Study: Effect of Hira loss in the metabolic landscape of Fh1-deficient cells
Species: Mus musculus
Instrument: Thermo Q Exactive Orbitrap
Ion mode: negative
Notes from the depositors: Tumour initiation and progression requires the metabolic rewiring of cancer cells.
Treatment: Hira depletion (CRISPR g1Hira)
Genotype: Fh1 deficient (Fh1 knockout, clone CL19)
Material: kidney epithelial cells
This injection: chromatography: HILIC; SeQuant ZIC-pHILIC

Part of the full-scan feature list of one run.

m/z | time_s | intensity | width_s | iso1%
138.020 | 20 | 8.7e5 | 14 | -
219.187 | 26 | 8.7e4 | 21 | -
103.999 | 30 | 6.6e5 | 7 | -
80.965 | 30 | 2.6e5 | 14 | -
87.045 | 33 | 8.5e5 | 6 | -
85.029 | 34 | 3.2e5 | 11 | -
167.054 | 36 | 8.6e4 | 27 | -
219.186 | 36 | 8.1e4 | 7 | -
103.999 | 40 | 7.1e5 | 9 | -
125.901 | 40 | 7.9e4 | 29 | -
174.955 | 41 | 1.3e5 | 55 | -
219.186 | 41 | 1.0e5 | 25 | -
93.035 | 42 | 1.1e6 | 11 | -
139.007 | 42 | 1.0e6 | 35 | -
138.020 | 42 | 7.9e5 | 13 | -
116.929 | 42 | 7.0e5 | 35 | -
173.958 | 42 | 1.8e5 | 59 | 16
154.948 | 46 | 3.1e5 | 59 | -
118.051 | 47 | 2.3e5 | 61 | -
87.045 | 49 | 8.9e5 | 16 | -
169.850 | 52 | 1.3e5 | 58 | -
254.883 | 52 | 1.2e5 | 51 | -
252.885 | 52 | 1.2e5 | 54 | -
232.925 | 53 | 1.9e5 | 61 | -
529.131 | 54 | 1.0e5 | 11 | 32
167.852 | 56 | 1.0e5 | 59 | -
167.054 | 60 | 8.5e4 | 5 | -
343.064 | 61 | 3.3e5 | 55 | -
472.105 | 61 | 1.9e5 | 14 | 30
103.999 | 62 | 6.8e5 | 7 | -
409.109 | 62 | 3.1e5 | 14 | 28
317.082 | 62 | 9.9e4 | 11 | -
289.088 | 63 | 2.2e5 | 12 | 23
219.187 | 63 | 8.8e4 | 19 | -
142.917 | 63 | 7.9e4 | 61 | -
166.062 | 65 | 7.8e4 | 13 | -
87.045 | 68 | 8.7e5 | 34 | -
103.999 | 68 | 7.5e5 | 11 | -
333.078 | 68 | 4.0e5 | 8 | 21
219.165 | 68 | 8.8e4 | 54 | -
110.000 | 70 | 9.5e4 | 56 | -
461.161 | 73 | 1.2e5 | 28 | -
865.505 | 74 | 6.6e5 | 8 | 58
793.503 | 74 | 4.9e5 | 8 | 56
797.536 | 74 | 4.0e5 | 8 | 50
841.503 | 74 | 2.8e5 | 8 | 50
845.533 | 74 | 2.2e5 | 7 | 44
839.490 | 74 | 9.3e4 | 6 | -
125.900 | 74 | 8.3e4 | 19 | -
819.520 | 75 | 1.1e6 | 7 | 48
745.505 | 75 | 9.6e5 | 8 | -
760.517 | 75 | 9.2e5 | 9 | 41
773.535 | 75 | 7.4e5 | 10 | 56
791.489 | 75 | 5.8e5 | 8 | 57
817.504 | 75 | 5.2e5 | 8 | 52
771.520 | 75 | 5.2e5 | 9 | -
795.520 | 75 | 5.2e5 | 7 | 51
465.306 | 75 | 5.2e5 | 8 | 33
810.531 | 75 | 4.8e5 | 7 | 48
769.504 | 75 | 4.7e5 | 8 | 55
786.532 | 75 | 4.6e5 | 9 | 48
843.518 | 75 | 3.6e5 | 8 | 61
808.515 | 75 | 2.4e5 | 9 | 53
881.521 | 75 | 2.3e5 | 8 | 54
717.473 | 75 | 2.1e5 | 12 | 50
767.489 | 75 | 2.1e5 | 8 | 48
855.505 | 75 | 2.0e5 | 9 | 67
784.516 | 75 | 2.0e5 | 8 | -
782.500 | 75 | 2.0e5 | 7 | -
806.500 | 75 | 1.6e5 | 8 | -
871.535 | 75 | 1.6e5 | 7 | 41
799.553 | 75 | 1.5e5 | 10 | 59
847.547 | 75 | 9.9e4 | 6 | -
815.491 | 75 | 9.9e4 | 6 | -
287.143 | 75 | 9.3e4 | 6 | -
314.141 | 75 | 9.3e4 | 8 | -
273.128 | 76 | 1.1e6 | 8 | 30
857.520 | 76 | 1.0e6 | 8 | 53
859.535 | 76 | 7.2e5 | 8 | 47
535.285 | 76 | 6.7e5 | 8 | 37
421.228 | 76 | 6.2e5 | 8 | 23
732.484 | 76 | 4.4e5 | 9 | 39
861.551 | 76 | 4.4e5 | 8 | 53
833.520 | 76 | 3.7e5 | 8 | 78
788.548 | 76 | 3.5e5 | 9 | 60
743.489 | 76 | 3.4e5 | 8 | 66
758.499 | 76 | 3.3e5 | 8 | 47
489.279 | 76 | 2.6e5 | 8 | -
465.290 | 76 | 2.6e5 | 10 | -
719.489 | 76 | 2.5e5 | 9 | -
812.546 | 76 | 2.0e5 | 9 | -
831.505 | 76 | 1.9e5 | 8 | 52
272.120 | 76 | 1.4e5 | 5 | -
807.503 | 76 | 1.3e5 | 7 | -
381.233 | 76 | 8.6e4 | 7 | -
339.201 | 77 | 8.4e5 | 9 | 22
772.529 | 79 | 5.2e5 | 14 | -
736.494 | 79 | 4.1e5 | 13 | 49
353.201 | 79 | 3.8e5 | 10 | -
750.546 | 79 | 3.5e5 | 19 | 47
714.510 | 79 | 3.5e5 | 16 | 54
433.141 | 79 | 3.4e5 | 8 | 32
337.206 | 79 | 2.1e5 | 7 | -
397.227 | 79 | 1.9e5 | 9 | -
279.162 | 79 | 1.7e5 | 12 | -
892.574 | 79 | 1.6e5 | 16 | 74
409.312 | 79 | 1.5e5 | 9 | -
536.507 | 79 | 1.4e5 | 10 | -
125.900 | 79 | 1.4e5 | 8 | -
696.499 | 79 | 1.2e5 | 14 | -
712.494 | 79 | 1.1e5 | 13 | -
274.126 | 79 | 9.8e4 | 6 | -
672.499 | 79 | 9.7e4 | 13 | -
441.254 | 79 | 9.4e4 | 6 | -
259.112 | 79 | 9.0e4 | 7 | -
720.499 | 80 | 8.6e5 | 14 | 49
868.573 | 80 | 8.5e5 | 17 | 44
309.174 | 80 | 7.7e5 | 12 | 16
327.234 | 80 | 7.5e5 | 8 | 21
738.511 | 80 | 7.0e5 | 15 | 40
297.154 | 80 | 6.9e5 | 8 | 20
766.539 | 80 | 5.9e5 | 7 | 39
866.557 | 80 | 5.8e5 | 15 | 47
840.541 | 80 | 5.3e5 | 15 | 48
599.360 | 80 | 5.2e5 | 9 | 33
367.286 | 80 | 5.0e5 | 10 | -
435.959 | 80 | 4.2e5 | 7 | -
297.244 | 80 | 3.5e5 | 10 | -
329.250 | 80 | 3.4e5 | 9 | -
852.577 | 80 | 3.3e5 | 14 | 45
828.577 | 80 | 2.9e5 | 20 | -
826.562 | 80 | 2.9e5 | 17 | 42
305.249 | 80 | 2.9e5 | 10 | -
534.490 | 80 | 2.9e5 | 12 | 29
269.249 | 80 | 2.6e5 | 9 | -
894.588 | 80 | 2.6e5 | 17 | 46
871.592 | 80 | 2.4e5 | 20 | -
326.234 | 80 | 2.4e5 | 9 | -
814.525 | 80 | 2.0e5 | 14 | 52
309.281 | 80 | 1.9e5 | 10 | -
688.494 | 80 | 1.8e5 | 17 | -
686.479 | 80 | 1.6e5 | 14 | -
475.202 | 80 | 1.5e5 | 7 | -
90.954 | 80 | 1.5e5 | 17 | -
698.515 | 80 | 1.3e5 | 16 | -
74.737 | 80 | 1.2e5 | 5 | -
449.137 | 80 | 1.1e5 | 13 | -
355.286 | 80 | 1.1e5 | 6 | -
344.245 | 80 | 1.0e5 | 6 | -
341.271 | 80 | 9.4e4 | 7 | -
653.408 | 80 | 9.1e4 | 5 | -
295.229 | 80 | 8.8e4 | 6 | -
764.512 | 81 | 1.0e6 | 14 | -
842.557 | 81 | 9.6e5 | 15 | 43
816.542 | 81 | 7.7e5 | 15 | 58
794.550 | 81 | 6.8e5 | 17 | -
213.056 | 81 | 4.4e5 | 8 | -
303.234 | 81 | 4.0e5 | 9 | -
271.229 | 81 | 3.6e5 | 9 | -
854.593 | 81 | 3.0e5 | 20 | 52
832.573 | 81 | 2.4e5 | 17 | 73
299.260 | 81 | 2.3e5 | 10 | -
802.561 | 81 | 2.2e5 | 19 | 58
742.541 | 81 | 2.0e5 | 16 | -
716.525 | 81 | 2.0e5 | 14 | 46
509.290 | 81 | 1.6e5 | 7 | -
267.234 | 81 | 1.4e5 | 7 | -
313.239 | 81 | 1.4e5 | 10 | -
342.229 | 81 | 1.4e5 | 8 | -
277.218 | 81 | 1.3e5 | 7 | -
838.525 | 81 | 1.3e5 | 13 | -
726.546 | 81 | 1.3e5 | 13 | -
79.956 | 81 | 1.2e5 | 13 | -
379.217 | 81 | 1.2e5 | 6 | -
850.562 | 81 | 1.2e5 | 16 | -
698.560 | 81 | 1.1e5 | 10 | -
307.158 | 81 | 1.1e5 | 8 | -
864.541 | 81 | 1.1e5 | 7 | -
896.602 | 81 | 1.1e5 | 17 | -
227.202 | 82 | 1.1e6 | 8 | -
251.097 | 82 | 9.4e5 | 7 | -
277.145 | 82 | 6.2e5 | 8 | -
269.132 | 82 | 6.1e5 | 7 | 24
279.234 | 82 | 3.8e5 | 12 | -
778.526 | 82 | 3.3e5 | 15 | 37
241.218 | 82 | 2.9e5 | 9 | -
379.156 | 82 | 2.6e5 | 8 | -
804.541 | 82 | 2.6e5 | 19 | 48
269.213 | 82 | 1.8e5 | 9 | -
301.218 | 82 | 1.7e5 | 7 | -
788.512 | 82 | 1.6e5 | 15 | -
420.146 | 82 | 1.5e5 | 8 | -
307.265 | 82 | 1.3e5 | 8 | -
402.136 | 82 | 1.3e5 | 15 | -
824.548 | 82 | 1.0e5 | 17 | -
327.255 | 82 | 8.2e4 | 6 | -
844.572 | 83 | 7.7e5 | 19 | 48
822.580 | 83 | 3.7e5 | 18 | -
221.155 | 83 | 2.7e5 | 10 | -
280.953 | 83 | 2.5e5 | 8 | -
209.086 | 83 | 1.8e5 | 5 | -
363.161 | 83 | 1.6e5 | 7 | -
671.468 | 83 | 1.5e5 | 16 | -
256.193 | 83 | 1.5e5 | 6 | -
829.580 | 83 | 1.4e5 | 20 | -
645.452 | 83 | 1.4e5 | 16 | -
248.081 | 83 | 1.3e5 | 6 | -
323.130 | 83 | 1.1e5 | 6 | -
238.073 | 83 | 8.6e4 | 6 | -
373.145 | 83 | 8.4e4 | 12 | -
365.140 | 84 | 9.9e5 | 8 | 26
404.151 | 84 | 7.1e5 | 13 | 27
870.588 | 84 | 5.3e5 | 19 | -
765.515 | 84 | 4.5e5 | 13 | -
421.242 | 84 | 4.1e5 | 12 | 28
349.145 | 84 | 3.9e5 | 9 | 27
239.060 | 84 | 3.4e5 | 16 | -
357.150 | 84 | 2.8e5 | 10 | -
239.130 | 84 | 2.6e5 | 10 | -
244.138 | 84 | 2.1e5 | 6 | -
236.106 | 84 | 2.0e5 | 10 | -
805.581 | 84 | 2.0e5 | 18 | -
295.134 | 84 | 1.9e5 | 7 | -
522.285 | 84 | 1.9e5 | 8 | -
168.990 | 84 | 1.8e5 | 5 | -
291.161 | 84 | 1.3e5 | 6 | -
247.171 | 84 | 1.3e5 | 7 | -
420.245 | 84 | 1.2e5 | 9 | -
415.344 | 84 | 1.2e5 | 10 | -
315.255 | 84 | 1.0e5 | 5 | -
195.070 | 84 | 9.9e4 | 6 | -
255.125 | 84 | 9.0e4 | 14 | -
235.122 | 84 | 8.8e4 | 21 | -
736.532 | 84 | 8.7e4 | 16 | -
431.222 | 86 | 7.6e5 | 12 | 25
597.306 | 86 | 4.8e5 | 10 | 26
269.140 | 86 | 4.4e5 | 8 | -
778.562 | 86 | 4.3e5 | 18 | 50
599.323 | 86 | 4.0e5 | 12 | 27
528.275 | 86 | 3.6e5 | 8 | 24
341.307 | 86 | 3.4e5 | 15 | -
806.556 | 86 | 3.3e5 | 19 | 59
619.291 | 86 | 2.9e5 | 9 | 32
98.813 | 86 | 2.1e5 | 10 | -
552.275 | 86 | 1.7e5 | 9 | -
409.224 | 86 | 1.6e5 | 8 | -
427.235 | 86 | 1.5e5 | 10 | -
492.347 | 86 | 1.1e5 | 10 | -
207.139 | 86 | 1.1e5 | 8 | -
313.276 | 86 | 9.9e4 | 9 | -
526.259 | 86 | 8.0e4 | 5 | -
253.145 | 87 | 6.3e5 | 7 | 14
315.291 | 87 | 6.3e5 | 13 | 18
766.526 | 87 | 5.6e5 | 14 | -
621.306 | 87 | 5.0e5 | 10 | 29
776.546 | 87 | 3.9e5 | 17 | 46
211.134 | 87 | 3.4e5 | 9 | -
761.548 | 87 | 3.2e5 | 14 | 42
389.328 | 87 | 3.0e5 | 13 | -
135.067 | 87 | 2.9e5 | 9 | -
795.555 | 87 | 1.8e5 | 16 | -
88.063 | 87 | 1.7e5 | 17 | -
329.234 | 87 | 1.5e5 | 8 | -
374.141 | 87 | 1.4e5 | 17 | -
474.236 | 87 | 1.3e5 | 8 | -
700.530 | 87 | 1.3e5 | 17 | -
524.300 | 87 | 1.1e5 | 6 | -
807.597 | 87 | 1.1e5 | 14 | -
91.178 | 87 | 1.0e5 | 17 | -
743.543 | 87 | 1.0e5 | 22 | -
763.563 | 88 | 8.7e5 | 15 | 43
343.171 | 88 | 8.7e5 | 15 | 26
429.081 | 88 | 7.7e5 | 10 | 27
584.359 | 88 | 4.3e5 | 10 | 28
804.578 | 88 | 3.4e5 | 17 | -
411.240 | 88 | 3.1e5 | 9 | -
480.311 | 88 | 3.0e5 | 9 | -
464.316 | 88 | 2.7e5 | 9 | -
462.300 | 88 | 2.7e5 | 9 | -
500.279 | 88 | 1.9e5 | 12 | -
830.593 | 88 | 1.8e5 | 16 | 53
300.089 | 88 | 1.6e5 | 10 | -
125.900 | 88 | 1.6e5 | 7 | -
799.563 | 88 | 1.6e5 | 14 | -
569.275 | 88 | 1.4e5 | 8 | -
298.073 | 88 | 1.3e5 | 9 | -
571.291 | 88 | 1.3e5 | 5 | -
132.868 | 88 | 1.3e5 | 23 | -
735.531 | 88 | 1.2e5 | 14 | -
311.224 | 88 | 1.1e5 | 9 | -
215.039 | 88 | 1.1e5 | 5 | -
351.219 | 88 | 9.9e4 | 5 | -
436.284 | 89 | 7.9e5 | 9 | 28
582.343 | 89 | 5.5e5 | 9 | 25
123.902 | 89 | 4.1e5 | 50 | -
478.295 | 89 | 2.9e5 | 8 | -
498.291 | 89 | 2.5e5 | 8 | -
261.114 | 89 | 1.6e5 | 23 | -
262.145 | 89 | 1.6e5 | 25 | -
176.844 | 89 | 1.4e5 | 21 | -
540.332 | 89 | 1.3e5 | 6 | -
529.131 | 89 | 9.7e4 | 12 | -
181.054 | 89 | 8.9e4 | 6 | -
556.327 | 90 | 1.0e6 | 9 | 28
205.160 | 90 | 8.2e5 | 13 | 14
328.156 | 90 | 3.2e5 | 23 | -
554.311 | 90 | 2.6e5 | 8 | -
249.033 | 90 | 1.9e5 | 6 | -
375.159 | 90 | 1.1e5 | 6 | -
359.166 | 90 | 1.1e5 | 12 | -
224.791 | 90 | 1.1e5 | 25 | -
314.141 | 90 | 1.1e5 | 8 | -
450.264 | 90 | 1.0e5 | 7 | -
112.052 | 90 | 9.5e4 | 8 | -
305.177 | 90 | 9.3e4 | 9 | -
568.363 | 90 | 8.8e4 | 5 | -
280.120 | 90 | 8.5e4 | 8 | -
448.308 | 91 | 2.2e5 | 5 | -
452.280 | 91 | 1.9e5 | 8 | -
438.301 | 91 | 1.7e5 | 7 | -
201.023 | 91 | 1.7e5 | 8 | -
219.171 | 91 | 1.5e5 | 24 | -
542.348 | 91 | 1.5e5 | 7 | -
329.162 | 91 | 1.2e5 | 6 | -
409.237 | 91 | 1.1e5 | 7 | -
381.204 | 92 | 1.0e6 | 22 | 21
243.172 | 92 | 6.4e5 | 5 | -
221.119 | 92 | 4.4e5 | 8 | -
242.177 | 92 | 4.0e5 | 5 | -
386.183 | 92 | 3.8e5 | 10 | -
307.167 | 92 | 2.4e5 | 24 | -
167.038 | 92 | 1.9e5 | 6 | -
240.144 | 92 | 1.9e5 | 31 | -
402.178 | 92 | 1.7e5 | 9 | -
872.603 | 92 | 1.6e5 | 20 | -
485.141 | 92 | 8.6e4 | 16 | -
333.078 | 94 | 9.4e5 | 6 | -
171.103 | 94 | 7.9e5 | 5 | -
239.093 | 94 | 7.1e5 | 8 | -
285.127 | 94 | 4.8e5 | 3 | -
409.109 | 94 | 3.5e5 | 23 | 40
342.135 | 94 | 2.9e5 | 24 | 21
194.119 | 94 | 2.2e5 | 18 | -
248.990 | 94 | 2.1e5 | 8 | -
275.093 | 94 | 2.0e5 | 16 | -
372.160 | 94 | 1.8e5 | 16 | -
317.140 | 94 | 1.6e5 | 16 | -
210.114 | 94 | 1.2e5 | 9 | -
201.114 | 94 | 1.1e5 | 18 | -
185.118 | 94 | 9.7e4 | 5 | -
166.041 | 94 | 8.8e4 | 13 | -
160.044 | 95 | 1.1e6 | 3 | -
241.072 | 95 | 1.1e6 | 6 | -
213.077 | 95 | 9.7e5 | 6 | -
182.046 | 95 | 9.0e5 | 5 | -
170.083 | 95 | 8.8e5 | 5 | -
214.072 | 95 | 7.5e5 | 5 | -
269.104 | 95 | 7.2e5 | 6 | -
226.109 | 95 | 7.0e5 | 5 | -
211.062 | 95 | 7.0e5 | 5 | -
192.067 | 95 | 6.5e5 | 3 | -
227.093 | 95 | 6.1e5 | 22 | -
225.077 | 95 | 5.7e5 | 6 | -
224.093 | 95 | 5.4e5 | 5 | -
215.093 | 95 | 5.1e5 | 17 | -
254.104 | 95 | 4.1e5 | 9 | -
85.029 | 95 | 3.7e5 | 57 | -
283.119 | 95 | 3.7e5 | 8 | -
199.098 | 95 | 3.5e5 | 17 | -
257.104 | 95 | 3.3e5 | 5 | -
242.104 | 95 | 3.3e5 | 20 | -
259.083 | 95 | 3.1e5 | 20 | -
138.056 | 95 | 3.1e5 | 5 | -
210.077 | 95 | 2.7e5 | 6 | -
211.098 | 95 | 2.4e5 | 8 | -
245.104 | 95 | 2.3e5 | 10 | -
255.088 | 95 | 2.3e5 | 12 | -
187.098 | 95 | 2.3e5 | 7 | -
217.109 | 95 | 2.2e5 | 5 | -
155.072 | 95 | 2.1e5 | 5 | -
241.109 | 95 | 2.1e5 | 8 | -
196.062 | 95 | 2.1e5 | 6 | -
197.082 | 95 | 2.1e5 | 7 | -
198.078 | 95 | 1.9e5 | 6 | -
270.099 | 95 | 1.9e5 | 6 | -
205.051 | 95 | 1.8e5 | 5 | -
344.151 | 95 | 1.8e5 | 9 | -
203.093 | 95 | 1.8e5 | 5 | -
196.098 | 95 | 1.7e5 | 16 | -
241.145 | 95 | 1.7e5 | 3 | -
182.010 | 95 | 1.7e5 | 7 | -
312.146 | 95 | 1.7e5 | 3 | -
223.110 | 95 | 1.5e5 | 7 | -
317.125 | 95 | 1.5e5 | 5 | -
227.990 | 95 | 1.3e5 | 13 | -
285.135 | 95 | 1.2e5 | 6 | -
801.579 | 95 | 1.2e5 | 21 | -
252.088 | 95 | 1.2e5 | 7 | -
287.114 | 95 | 1.1e5 | 6 | -
311.114 | 96 | 1.0e6 | 6 | 17
